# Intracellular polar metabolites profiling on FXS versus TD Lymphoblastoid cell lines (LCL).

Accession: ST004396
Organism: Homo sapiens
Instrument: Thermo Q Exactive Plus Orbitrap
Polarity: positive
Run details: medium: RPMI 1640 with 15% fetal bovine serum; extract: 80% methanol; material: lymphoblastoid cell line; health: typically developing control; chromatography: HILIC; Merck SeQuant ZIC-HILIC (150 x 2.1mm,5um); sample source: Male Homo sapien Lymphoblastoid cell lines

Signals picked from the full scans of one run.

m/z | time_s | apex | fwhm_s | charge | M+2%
141.113 | 475 | 5.1e4 | 26 | - | -
284.106 | 476 | 3.2e5 | 13 | - | -
362.083 | 476 | 2.6e5 | 11 | - | -
537.195 | 476 | 2.3e5 | 7 | - | -
343.153 | 476 | 2.2e5 | 14 | - | -
491.180 | 476 | 2.1e5 | 13 | - | -
263.146 | 476 | 2.1e5 | 11 | - | -
259.107 | 476 | 1.6e5 | 13 | - | -
338.050 | 476 | 1.2e5 | 11 | - | -
251.185 | 476 | 1.1e5 | 10 | - | -
283.110 | 476 | 1.1e5 | 10 | - | -
156.991 | 476 | 9.2e4 | 59 | - | -
165.068 | 476 | 8.6e4 | 31 | - | -
515.213 | 476 | 7.7e4 | 7 | - | -
256.104 | 476 | 7.2e4 | 11 | - | -
622.208 | 476 | 6.7e4 | 9 | - | -
136.087 | 476 | 5.6e4 | 21 | - | -
298.064 | 476 | 5.3e4 | 6 | - | -
234.185 | 476 | 4.8e4 | 6 | - | -
128.107 | 476 | 4.6e4 | 71 | - | -
194.078 | 478 | 1.4e5 | 11 | - | -
278.086 | 478 | 8.2e4 | 16 | - | -
576.193 | 478 | 8.1e4 | 20 | - | -
70.066 | 478 | 6.6e4 | 26 | - | -
100.040 | 478 | 6.1e4 | 76 | - | -
93.045 | 478 | 5.8e4 | 13 | - | -
131.082 | 479 | 2.4e5 | 13 | - | -
370.052 | 479 | 2.2e5 | 10 | - | -
206.048 | 479 | 1.1e5 | 10 | - | -
89.071 | 479 | 7.2e4 | 34 | - | -
469.070 | 479 | 7.1e4 | 9 | - | -
186.113 | 479 | 6.6e4 | 32 | - | -
151.035 | 479 | 6.1e4 | 26 | - | -
180.044 | 479 | 5.6e4 | 24 | - | -
115.095 | 479 | 4.7e4 | 14 | - | -
405.209 | 480 | 6.6e4 | 9 | - | -
192.040 | 482 | 2.3e5 | 9 | - | -
217.130 | 482 | 1.2e5 | 13 | - | -
165.051 | 482 | 9.2e4 | 7 | - | -
301.127 | 482 | 7.9e4 | 7 | - | -
